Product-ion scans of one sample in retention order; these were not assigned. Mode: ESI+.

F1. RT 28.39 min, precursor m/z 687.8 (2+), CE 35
229.2, 7 | 289.0, 12 | 427.2, 13 | 436.3, 38 | 515.0, 6 | 517.9, 8 | 524.1, 44 | 533.0, 12 | 565.2, 14 | 583.1, 9 | 606.1, 5 | 614.1, 100 | 615.5, 5 | 871.2, 16 | 889.2, 39 | 890.2, 15 | 939.1, 33 | 940.2, 8 | 1064.6, 12 | 1065.2, 26 | 1066.2, 12 | 1085.1, 12

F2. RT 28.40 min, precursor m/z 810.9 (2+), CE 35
308.3, 5 | 666.1, 31 | 667.1, 11 | 680.1, 94 | 681.1, 22 | 722.5, 29 | 723.6, 7 | 727.7, 5 | 728.4, 5 | 736.4, 100 | 737.1, 100 | 788.2, 32 | 789.1, 8 | 793.3, 15 | 994.7, 9 | 1065.6, 13 | 1066.5, 5 | 1164.7, 32 | 1165.7, 26 | 1166.7, 6 | 1221.7, 14 | 1222.6, 9

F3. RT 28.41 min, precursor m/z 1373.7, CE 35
415.1, 6 | 421.6, 19 | 439.8, 6 | 547.4, 14 | 583.4, 7 | 597.2, 25 | 741.4, 8 | 759.1, 11 | 835.2, 20 | 853.2, 10 | 870.7, 18 | 871.4, 16 | 888.7, 14 | 889.3, 100 | 1035.0, 11 | 1047.3, 26 | 1064.3, 23 | 1065.1, 47 | 1183.7, 12 | 1208.9, 12 | 1210.8, 21 | 1226.9, 71

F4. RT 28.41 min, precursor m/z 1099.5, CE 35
401.6, 5 | 409.6, 6 | 419.5, 9 | 437.4, 51 | 455.4, 79 | 473.4, 11 | 581.0, 61 | 595.4, 17 | 599.2, 14 | 613.4, 100 | 630.6, 5 | 649.2, 12 | 739.1, 52 | 757.1, 17 | 761.1, 8 | 775.0, 12 | 809.1, 5 | 906.9, 9 | 937.0, 25 | 937.6, 12

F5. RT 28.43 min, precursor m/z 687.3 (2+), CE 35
228.9, 10 | 289.2, 9 | 415.0, 9 | 421.4, 8 | 427.2, 20 | 436.1, 30 | 445.0, 7 | 515.0, 9 | 524.1, 41 | 533.0, 6 | 564.8, 6 | 565.4, 32 | 583.2, 16 | 614.1, 100 | 871.2, 30 | 889.2, 75 | 890.4, 8 | 939.2, 50 | 940.3, 6 | 1047.2, 7 | 1065.1, 49 | 1084.9, 13

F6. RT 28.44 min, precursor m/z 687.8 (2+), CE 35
229.1, 9 | 288.9, 11 | 415.1, 6 | 427.4, 12 | 436.2, 31 | 524.1, 50 | 533.0, 9 | 565.2, 22 | 583.1, 12 | 606.1, 8 | 614.0, 100 | 614.7, 28 | 871.1, 16 | 872.3, 6 | 888.7, 15 | 889.3, 44 | 890.4, 8 | 939.2, 37 | 940.1, 13 | 1065.1, 37 | 1066.2, 13 | 1085.1, 15

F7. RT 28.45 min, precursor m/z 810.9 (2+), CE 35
666.1, 17 | 679.9, 33 | 680.6, 37 | 722.4, 9 | 723.2, 10 | 727.9, 6 | 736.6, 100 | 737.6, 21 | 788.2, 17 | 789.0, 5 | 793.3, 6 | 994.6, 5 | 1065.6, 8 | 1164.6, 18 | 1165.7, 12 | 1166.7, 5 | 1221.7, 11 | 1222.7, 7

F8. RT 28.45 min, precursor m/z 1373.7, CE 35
409.5, 8 | 421.3, 32 | 439.5, 55 | 547.3, 12 | 565.5, 26 | 583.5, 9 | 601.2, 18 | 631.3, 11 | 835.5, 18 | 853.1, 11 | 871.2, 27 | 889.2, 81 | 921.3, 8 | 945.1, 16 | 1017.4, 11 | 1033.5, 8 | 1065.2, 61 | 1193.1, 8 | 1209.1, 25 | 1210.4, 26 | 1211.1, 9 | 1227.3, 100

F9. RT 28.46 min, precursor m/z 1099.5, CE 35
391.5, 7 | 397.4, 10 | 401.5, 6 | 407.5, 12 | 409.5, 8 | 419.4, 21 | 437.3, 33 | 455.4, 64 | 473.3, 8 | 581.1, 66 | 595.4, 13 | 599.2, 6 | 613.4, 100 | 738.7, 14 | 739.4, 12 | 756.6, 24 | 757.2, 18 | 775.0, 15 | 810.6, 20 | 811.2, 9 | 936.6, 14 | 937.3, 17

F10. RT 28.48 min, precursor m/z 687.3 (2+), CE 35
289.0, 22 | 427.1, 13 | 436.3, 45 | 439.5, 9 | 518.5, 11 | 524.1, 32 | 525.0, 8 | 533.2, 14 | 565.4, 23 | 583.3, 19 | 614.0, 98 | 614.6, 15 | 668.5, 8 | 759.1, 8 | 813.2, 10 | 871.1, 28 | 889.2, 100 | 890.3, 16 | 939.1, 79 | 1065.2, 50 | 1066.3, 10 | 1085.1, 25

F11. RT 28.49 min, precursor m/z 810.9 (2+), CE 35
666.1, 15 | 667.1, 6 | 680.1, 61 | 681.1, 14 | 722.7, 16 | 727.6, 7 | 728.5, 5 | 736.7, 100 | 737.6, 17 | 788.2, 15 | 789.1, 7 | 793.2, 4 | 794.1, 5 | 1065.5, 9 | 1066.6, 5 | 1164.7, 17 | 1165.6, 13 | 1221.7, 9 | 1222.8, 5

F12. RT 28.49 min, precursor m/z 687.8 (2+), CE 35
289.0, 8 | 309.1, 8 | 415.1, 7 | 427.4, 7 | 436.4, 51 | 439.1, 7 | 514.9, 10 | 515.7, 8 | 524.0, 46 | 532.8, 15 | 565.3, 19 | 566.3, 7 | 614.2, 100 | 871.2, 16 | 889.1, 40 | 890.2, 13 | 939.1, 34 | 940.2, 9 | 1065.3, 39 | 1066.3, 16 | 1085.2, 21 | 1086.2, 10

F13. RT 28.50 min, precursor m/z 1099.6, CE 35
329.1, 8 | 409.5, 7 | 437.0, 9 | 437.6, 26 | 455.4, 100 | 473.4, 28 | 505.6, 7 | 581.1, 72 | 595.4, 33 | 613.3, 83 | 622.0, 7 | 649.3, 7 | 707.5, 6 | 738.8, 14 | 739.7, 20 | 756.4, 16 | 757.1, 10 | 775.2, 7 | 810.5, 15 | 936.5, 18 | 937.4, 12 | 993.8, 9

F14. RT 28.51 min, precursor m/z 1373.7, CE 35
565.5, 19 | 597.4, 7 | 614.5, 20 | 615.6, 7 | 853.6, 45 | 871.2, 49 | 889.0, 100 | 1047.5, 42 | 1065.3, 30 | 1208.4, 23 | 1209.2, 41 | 1226.6, 23 | 1227.3, 73

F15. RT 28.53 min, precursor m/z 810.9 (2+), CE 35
665.9, 10 | 666.7, 9 | 680.1, 58 | 681.1, 14 | 722.7, 16 | 727.8, 6 | 728.5, 4 | 736.7, 100 | 737.6, 22 | 788.1, 16 | 789.1, 4 | 793.4, 7 | 1065.5, 9 | 1066.6, 5 | 1164.7, 19 | 1165.7, 14 | 1166.7, 4 | 1221.7, 8 | 1222.6, 5

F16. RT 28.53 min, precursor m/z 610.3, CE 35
195.1, 15 | 236.3, 9 | 365.3, 14 | 366.3, 5 | 368.3, 12 | 396.5, 10 | 397.3, 94 | 398.4, 22 | 434.3, 4 | 436.3, 14 | 448.3, 100 | 449.3, 24 | 577.4, 27 | 578.4, 8

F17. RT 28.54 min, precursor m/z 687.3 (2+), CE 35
288.9, 16 | 292.3, 19 | 414.7, 34 | 427.1, 28 | 436.3, 87 | 470.1, 12 | 524.0, 37 | 558.8, 24 | 565.3, 32 | 573.7, 21 | 574.7, 20 | 575.6, 17 | 613.9, 83 | 614.5, 33 | 813.2, 28 | 871.0, 38 | 871.9, 18 | 889.1, 100 | 939.0, 56 | 1065.3, 46 | 1085.0, 48 | 1225.1, 12

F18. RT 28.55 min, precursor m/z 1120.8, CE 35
504.5, 4 | 570.6, 7 | 582.3, 4 | 665.3, 45 | 666.4, 40 | 876.6, 4 | 892.7, 7 | 893.6, 5 | 972.2, 4 | 1043.6, 8 | 1044.4, 42 | 1084.2, 10 | 1084.8, 14 | 1101.5, 25 | 1102.5, 100

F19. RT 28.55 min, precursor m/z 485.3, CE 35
313.5, 19 | 342.5, 5 | 449.4, 82 | 466.5, 19 | 467.1, 100

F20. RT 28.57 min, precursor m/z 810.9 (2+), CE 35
665.8, 8 | 666.6, 10 | 680.1, 64 | 681.1, 14 | 722.7, 17 | 723.5, 5 | 727.7, 7 | 736.6, 100 | 737.6, 17 | 787.9, 11 | 788.6, 9 | 793.7, 8 | 994.6, 5 | 1065.6, 8 | 1066.6, 4 | 1164.7, 20 | 1165.7, 14 | 1166.9, 5 | 1221.7, 7 | 1222.7, 8

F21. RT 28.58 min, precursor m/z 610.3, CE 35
195.2, 16 | 236.2, 7 | 365.4, 11 | 366.4, 5 | 368.2, 9 | 397.2, 100 | 398.3, 21 | 436.3, 13 | 448.3, 82 | 449.4, 19 | 577.4, 24 | 578.3, 7

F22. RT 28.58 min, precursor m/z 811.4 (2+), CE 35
665.8, 12 | 666.6, 20 | 680.2, 99 | 681.0, 25 | 722.7, 23 | 727.9, 8 | 735.8, 7 | 736.4, 90 | 737.1, 100 | 738.1, 10 | 788.2, 22 | 789.2, 11 | 793.5, 18 | 994.5, 7 | 995.6, 6 | 1065.6, 17 | 1066.6, 7 | 1164.7, 28 | 1165.6, 24 | 1166.7, 8 | 1221.7, 16 | 1222.7, 11

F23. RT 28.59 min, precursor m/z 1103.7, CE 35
339.3, 5 | 485.5, 14 | 486.3, 8 | 487.1, 6 | 504.3, 4 | 607.5, 11 | 608.5, 5 | 632.4, 5 | 647.3, 17 | 648.4, 7 | 665.3, 100 | 666.3, 29 | 667.5, 6 | 834.4, 5 | 835.5, 4 | 892.5, 12 | 1043.5, 34 | 1044.5, 15 | 1045.7, 5 | 1083.7, 20 | 1084.7, 11 | 1085.7, 6

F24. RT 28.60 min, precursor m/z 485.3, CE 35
313.5, 19 | 449.4, 100 | 466.4, 17 | 467.1, 92

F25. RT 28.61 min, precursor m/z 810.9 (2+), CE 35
308.3, 5 | 538.4, 5 | 666.2, 25 | 666.9, 5 | 680.1, 93 | 681.2, 21 | 722.7, 24 | 727.7, 7 | 736.5, 100 | 737.1, 84 | 788.2, 29 | 789.1, 5 | 793.4, 10 | 794.1, 5 | 994.4, 6 | 1065.6, 16 | 1066.6, 8 | 1164.6, 29 | 1165.6, 17 | 1166.7, 6 | 1221.7, 17 | 1222.7, 9

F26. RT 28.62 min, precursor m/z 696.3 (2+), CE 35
262.4, 17 | 263.4, 40 | 264.6, 47 | 296.0, 55 | 383.2, 47 | 455.4, 24 | 467.6, 78 | 472.4, 22 | 516.6, 58 | 517.8, 44 | 540.0, 52 | 552.3, 45 | 565.6, 18 | 585.6, 14 | 597.4, 100 | 620.5, 45 | 639.4, 14 | 650.8, 82 | 683.5, 32 | 756.1, 26 | 762.2, 17 | 961.6, 39

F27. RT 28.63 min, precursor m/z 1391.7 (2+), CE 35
457.5, 18 | 535.7, 7 | 632.8, 39 | 743.4, 14 | 1243.1, 100 | 1324.5, 6 | 1633.8, 24 | 1634.6, 21

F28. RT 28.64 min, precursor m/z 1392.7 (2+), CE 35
421.6, 27 | 608.9, 17 | 615.5, 16 | 632.8, 30 | 927.3, 36 | 1083.0, 20 | 1159.6, 24 | 1160.8, 20 | 1237.6, 80 | 1244.6, 16 | 1252.4, 27 | 1259.6, 32 | 1308.1, 31 | 1314.6, 23 | 1316.6, 37 | 1317.9, 34 | 1318.8, 48 | 1322.0, 34 | 1323.6, 54 | 1324.9, 100 | 1325.6, 24 | 1850.9, 15

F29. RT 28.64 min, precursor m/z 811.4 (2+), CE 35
666.2, 17 | 680.1, 66 | 681.1, 13 | 722.7, 12 | 728.3, 5 | 736.7, 100 | 737.5, 19 | 788.2, 20 | 793.2, 6 | 1065.5, 8 | 1164.6, 16 | 1165.6, 11 | 1166.7, 4 | 1221.7, 11 | 1222.6, 5

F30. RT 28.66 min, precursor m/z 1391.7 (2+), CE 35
439.4, 100

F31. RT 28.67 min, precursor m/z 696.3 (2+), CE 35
236.7, 42 | 245.2, 30 | 262.4, 71 | 329.1, 34 | 423.7, 52 | 458.5, 37 | 516.5, 29 | 517.2, 33 | 534.5, 73 | 593.6, 30 | 597.4, 27 | 598.5, 27 | 599.7, 24 | 615.3, 33 | 619.3, 40 | 626.9, 35 | 644.8, 23 | 651.1, 67 | 678.5, 38 | 871.0, 100 | 934.8, 43 | 1189.1, 45

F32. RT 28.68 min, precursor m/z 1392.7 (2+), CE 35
421.2, 13 | 615.6, 26 | 743.4, 11 | 778.7, 12 | 783.1, 11 | 937.3, 12 | 1083.4, 15 | 1151.0, 14 | 1226.6, 11 | 1230.5, 10 | 1237.2, 13 | 1243.5, 32 | 1252.8, 19 | 1302.1, 16 | 1306.0, 11 | 1311.9, 11 | 1315.1, 26 | 1315.7, 11 | 1324.4, 100 | 1325.6, 55 | 1400.6, 12 | 1853.6, 13

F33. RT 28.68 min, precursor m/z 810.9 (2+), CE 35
538.4, 4 | 665.9, 23 | 666.6, 17 | 680.1, 99 | 681.1, 19 | 722.6, 26 | 728.2, 7 | 736.4, 100 | 737.2, 88 | 738.1, 5 | 788.0, 14 | 788.6, 11 | 793.3, 12 | 794.1, 7 | 994.5, 6 | 1065.5, 16 | 1066.6, 5 | 1164.6, 34 | 1165.6, 18 | 1166.6, 7 | 1221.7, 17 | 1222.6, 9

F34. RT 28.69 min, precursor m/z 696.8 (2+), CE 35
228.5, 14 | 262.4, 50 | 263.4, 13 | 280.4, 42 | 310.1, 41 | 311.1, 17 | 330.5, 17 | 378.7, 17 | 472.4, 17 | 486.9, 16 | 505.0, 29 | 514.2, 12 | 516.5, 100 | 517.6, 35 | 518.5, 22 | 534.9, 58 | 560.2, 29 | 570.1, 20 | 585.2, 36 | 633.3, 19 | 679.5, 55 | 1060.9, 20

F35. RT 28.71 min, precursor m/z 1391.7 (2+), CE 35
633.0, 81 | 1331.3, 100 | 1354.1, 27

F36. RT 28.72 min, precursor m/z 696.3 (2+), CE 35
376.2, 27 | 379.3, 16 | 408.5, 14 | 413.1, 15 | 420.8, 33 | 451.6, 18 | 469.4, 45 | 516.5, 100 | 518.6, 29 | 534.3, 16 | 535.8, 25 | 546.9, 15 | 553.5, 40 | 581.1, 40 | 597.5, 47 | 598.8, 23 | 602.4, 17 | 613.9, 25 | 626.4, 21 | 677.0, 33 | 678.3, 15 | 788.6, 59

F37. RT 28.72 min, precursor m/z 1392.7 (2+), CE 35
440.4, 12 | 458.4, 20 | 597.3, 23 | 615.5, 65 | 617.8, 13 | 633.0, 16 | 693.1, 16 | 805.2, 16 | 834.9, 26 | 936.5, 11 | 937.1, 16 | 1008.6, 16 | 1082.9, 23 | 1251.6, 49 | 1297.7, 16 | 1309.4, 45 | 1317.6, 48 | 1318.5, 17 | 1322.2, 13 | 1324.4, 62 | 1325.6, 100 | 1535.4, 15

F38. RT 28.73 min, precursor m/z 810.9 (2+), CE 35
666.2, 30 | 680.1, 100 | 681.1, 17 | 722.7, 21 | 723.7, 7 | 727.7, 8 | 736.4, 87 | 737.1, 97 | 738.0, 9 | 788.2, 23 | 789.1, 5 | 793.3, 7 | 794.0, 5 | 994.6, 7 | 1065.6, 12 | 1066.6, 7 | 1164.7, 33 | 1165.7, 20 | 1166.8, 7 | 1221.7, 13 | 1222.7, 8 | 1224.0, 4

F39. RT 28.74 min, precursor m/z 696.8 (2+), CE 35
262.5, 100 | 372.4, 11 | 383.4, 21 | 397.2, 11 | 424.2, 56 | 446.1, 10 | 471.8, 10 | 507.9, 28 | 516.4, 19 | 517.7, 37 | 518.9, 16 | 534.5, 14 | 570.6, 17 | 577.2, 21 | 583.6, 20 | 629.8, 12 | 637.3, 15 | 677.1, 12 | 678.4, 28 | 681.6, 19 | 904.7, 19 | 1102.9, 31

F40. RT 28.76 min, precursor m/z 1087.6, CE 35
363.3, 7 | 365.5, 9 | 405.4, 18 | 423.4, 100 | 441.4, 15 | 511.3, 15 | 533.6, 4 | 581.4, 92 | 587.3, 7 | 599.3, 37 | 669.4, 21 | 741.1, 7 | 748.9, 4 | 760.6, 15 | 939.3, 6 | 941.1, 70

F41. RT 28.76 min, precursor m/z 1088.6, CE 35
365.4, 5 | 405.3, 22 | 423.3, 78 | 424.5, 13 | 441.3, 9 | 511.4, 14 | 581.4, 100 | 582.5, 21 | 587.2, 9 | 598.6, 5 | 599.3, 33 | 617.3, 6 | 669.3, 16 | 749.1, 4 | 760.5, 5 | 761.1, 5 | 763.2, 5 | 778.4, 5 | 779.1, 8 | 940.5, 11 | 941.2, 99 | 942.2, 33

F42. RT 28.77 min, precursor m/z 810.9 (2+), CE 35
666.1, 16 | 680.1, 50 | 681.1, 11 | 722.7, 14 | 727.7, 5 | 736.7, 100 | 737.8, 15 | 788.2, 16 | 793.2, 7 | 794.3, 4 | 994.5, 4 | 1065.6, 7 | 1164.6, 20 | 1165.7, 10 | 1221.7, 10 | 1222.6, 5

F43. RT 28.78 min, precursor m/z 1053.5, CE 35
419.2, 13 | 437.3, 52 | 446.6, 12 | 455.0, 53 | 455.7, 57 | 511.3, 15 | 563.2, 14 | 573.0, 19 | 581.2, 77 | 595.5, 28 | 599.3, 24 | 601.6, 12 | 739.1, 37 | 743.6, 15 | 757.5, 13 | 774.9, 23 | 775.5, 17 | 810.7, 100 | 811.5, 60 | 888.9, 25 | 902.2, 23 | 918.8, 17

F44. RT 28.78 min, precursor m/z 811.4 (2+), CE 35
666.2, 20 | 680.1, 58 | 681.1, 11 | 722.4, 5 | 723.1, 8 | 727.9, 7 | 736.7, 100 | 737.7, 25 | 788.2, 15 | 789.0, 4 | 793.4, 4 | 994.4, 5 | 1065.6, 7 | 1066.6, 4 | 1164.7, 21 | 1165.7, 12 | 1221.7, 7 | 1222.7, 7

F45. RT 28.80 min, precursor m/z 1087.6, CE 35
405.4, 29 | 423.3, 77 | 441.5, 9 | 456.5, 5 | 511.3, 11 | 581.4, 100 | 587.3, 8 | 598.6, 7 | 599.4, 32 | 617.3, 7 | 669.4, 17 | 923.0, 5 | 939.2, 12 | 940.6, 18 | 941.3, 45

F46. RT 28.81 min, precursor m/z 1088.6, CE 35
405.4, 24 | 406.6, 5 | 423.3, 72 | 424.5, 13 | 440.4, 5 | 441.4, 6 | 493.5, 4 | 511.4, 15 | 581.4, 86 | 582.4, 15 | 587.1, 9 | 599.2, 51 | 600.1, 4 | 617.3, 6 | 669.4, 11 | 749.1, 6 | 760.2, 9 | 761.1, 12 | 763.1, 5 | 779.0, 15 | 941.1, 100 | 942.4, 22

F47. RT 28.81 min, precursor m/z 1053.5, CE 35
305.3, 39 | 419.3, 58 | 437.5, 65 | 455.2, 96 | 551.3, 22 | 595.1, 52 | 599.1, 44 | 631.0, 39 | 678.4, 42 | 739.4, 32 | 756.7, 28 | 775.1, 30 | 788.8, 36 | 810.6, 100 | 811.7, 43 | 906.9, 24 | 949.0, 30 | 953.5, 20 | 965.1, 38 | 978.2, 59 | 1008.5, 26 | 1033.9, 19

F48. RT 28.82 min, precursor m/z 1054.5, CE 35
419.3, 61 | 437.4, 81 | 455.2, 65 | 469.3, 17 | 580.5, 28 | 581.3, 100 | 582.4, 21 | 595.5, 82 | 599.1, 49 | 631.2, 51 | 739.2, 90 | 745.2, 91 | 756.3, 56 | 757.2, 73 | 758.0, 41 | 775.0, 49 | 802.1, 24 | 811.1, 76 | 903.0, 21 | 903.6, 18 | 906.6, 42 | 993.7, 22

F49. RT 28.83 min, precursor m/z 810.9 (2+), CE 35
666.2, 16 | 680.1, 52 | 681.1, 11 | 722.7, 12 | 727.6, 4 | 736.6, 100 | 737.6, 18 | 788.2, 11 | 793.3, 11 | 794.1, 4 | 994.5, 5 | 1065.6, 9 | 1066.6, 5 | 1164.6, 17 | 1165.7, 12 | 1221.7, 6 | 1222.7, 6

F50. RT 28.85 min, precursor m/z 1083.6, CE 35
419.5, 7 | 437.3, 26 | 455.4, 39 | 473.4, 12 | 581.3, 38 | 595.4, 6 | 598.5, 6 | 599.2, 15 | 613.3, 49 | 649.2, 5 | 739.0, 22 | 745.2, 4 | 756.8, 18 | 775.1, 7 | 937.1, 100 | 969.6, 6

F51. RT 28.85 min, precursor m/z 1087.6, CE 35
405.1, 26 | 405.8, 14 | 422.9, 23 | 423.5, 74 | 438.0, 12 | 456.5, 26 | 457.2, 11 | 473.8, 15 | 511.6, 16 | 581.5, 100 | 583.0, 31 | 599.4, 50 | 614.6, 21 | 669.3, 15 | 746.1, 11 | 758.1, 13 | 759.3, 21 | 760.7, 23 | 938.1, 14 | 939.2, 78 | 940.4, 23 | 941.1, 86

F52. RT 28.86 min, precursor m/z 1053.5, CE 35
407.6, 31 | 419.8, 14 | 434.9, 25 | 445.1, 11 | 455.0, 11 | 507.4, 11 | 560.7, 11 | 581.5, 19 | 601.7, 13 | 613.2, 19 | 736.1, 28 | 756.6, 26 | 775.1, 38 | 781.2, 16 | 810.4, 72 | 811.2, 100 | 827.5, 19 | 903.0, 34 | 921.4, 48 | 923.4, 15 | 955.6, 13 | 1007.9, 12

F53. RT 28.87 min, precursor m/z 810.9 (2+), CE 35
665.9, 10 | 666.6, 8 | 680.1, 54 | 680.9, 8 | 722.6, 11 | 723.4, 7 | 736.7, 100 | 737.6, 23 | 787.9, 8 | 788.6, 7 | 793.1, 5 | 794.1, 5 | 1065.6, 8 | 1066.5, 5 | 1164.7, 20 | 1165.6, 14 | 1221.7, 9 | 1222.7, 5

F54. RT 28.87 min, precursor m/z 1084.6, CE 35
419.5, 8 | 437.4, 19 | 455.3, 41 | 456.5, 7 | 473.4, 14 | 581.1, 32 | 582.3, 7 | 595.4, 10 | 599.1, 20 | 613.3, 50 | 614.5, 4 | 631.0, 6 | 739.1, 19 | 745.0, 5 | 746.0, 5 | 756.9, 22 | 757.9, 6 | 775.0, 8 | 921.0, 6 | 936.5, 13 | 937.1, 100 | 938.2, 24

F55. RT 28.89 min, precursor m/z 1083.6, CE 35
397.4, 7 | 437.5, 22 | 455.4, 72 | 473.2, 16 | 580.6, 11 | 581.2, 43 | 595.5, 6 | 599.1, 19 | 613.4, 55 | 631.1, 4 | 739.1, 20 | 745.2, 13 | 756.9, 19 | 775.1, 9 | 937.1, 100 | 1054.6, 6

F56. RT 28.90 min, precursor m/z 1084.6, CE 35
419.3, 10 | 437.3, 27 | 438.4, 6 | 455.4, 52 | 456.3, 9 | 473.4, 11 | 563.4, 6 | 581.1, 47 | 582.3, 7 | 595.4, 6 | 598.7, 6 | 599.3, 14 | 613.3, 45 | 614.4, 10 | 739.2, 24 | 745.0, 11 | 756.7, 23 | 757.3, 5 | 775.0, 16 | 920.3, 5 | 937.0, 100 | 938.1, 19

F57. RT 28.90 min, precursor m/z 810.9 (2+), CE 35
665.9, 10 | 666.6, 10 | 680.1, 56 | 681.1, 11 | 722.7, 17 | 727.8, 5 | 736.6, 100 | 737.6, 25 | 788.2, 17 | 793.7, 8 | 994.5, 4 | 1065.6, 7 | 1066.6, 4 | 1164.6, 19 | 1165.7, 11 | 1166.7, 4 | 1221.7, 11 | 1222.7, 5

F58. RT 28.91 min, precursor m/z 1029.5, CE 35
325.2, 6 | 365.5, 8 | 405.3, 11 | 423.4, 81 | 509.4, 6 | 526.9, 17 | 581.5, 100 | 599.4, 25 | 702.5, 8 | 703.2, 12 | 883.1, 97

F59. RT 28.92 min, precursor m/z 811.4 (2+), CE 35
666.1, 13 | 679.9, 36 | 680.6, 34 | 681.5, 5 | 722.4, 9 | 723.1, 6 | 727.8, 5 | 736.7, 100 | 737.7, 15 | 788.2, 18 | 789.1, 5 | 793.7, 8 | 1065.5, 7 | 1066.7, 5 | 1164.6, 21 | 1165.7, 8 | 1166.7, 5 | 1221.7, 9 | 1222.6, 5

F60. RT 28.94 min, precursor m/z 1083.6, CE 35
397.3, 4 | 437.3, 20 | 455.3, 41 | 473.2, 13 | 563.3, 5 | 581.1, 26 | 595.6, 9 | 599.2, 13 | 613.4, 46 | 649.2, 5 | 739.0, 11 | 745.2, 7 | 757.0, 14 | 774.4, 5 | 775.3, 5 | 918.9, 6 | 937.2, 100

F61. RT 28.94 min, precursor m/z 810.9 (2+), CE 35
666.1, 19 | 680.1, 65 | 681.1, 15 | 722.8, 19 | 727.8, 5 | 736.6, 100 | 737.6, 19 | 788.1, 15 | 793.8, 8 | 1065.6, 8 | 1164.7, 17 | 1165.6, 12 | 1166.7, 4 | 1221.7, 6 | 1222.7, 5

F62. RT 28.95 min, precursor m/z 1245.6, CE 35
409.3, 35 | 599.0, 24 | 615.4, 12 | 633.3, 31 | 752.5, 38 | 760.0, 41 | 810.5, 30 | 811.1, 100 | 1095.0, 25 | 1155.0, 14 | 1166.1, 94 | 1177.4, 17 | 1180.8, 23 | 1229.6, 30

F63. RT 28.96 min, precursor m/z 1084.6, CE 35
356.3, 4 | 397.4, 4 | 419.4, 8 | 423.3, 13 | 437.5, 17 | 455.2, 32 | 456.5, 20 | 473.3, 7 | 563.5, 7 | 581.0, 48 | 582.4, 11 | 595.5, 9 | 599.1, 14 | 613.4, 49 | 614.5, 8 | 739.2, 18 | 744.8, 14 | 756.7, 31 | 774.9, 8 | 937.0, 100 | 938.3, 21 | 1054.5, 4

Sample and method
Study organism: Glycine max
MS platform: LTQ-FT (Thermo Fisher Scientific)
Run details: tissue: green seed; cultivar: Koitozairai; organism: Glycine max
Project: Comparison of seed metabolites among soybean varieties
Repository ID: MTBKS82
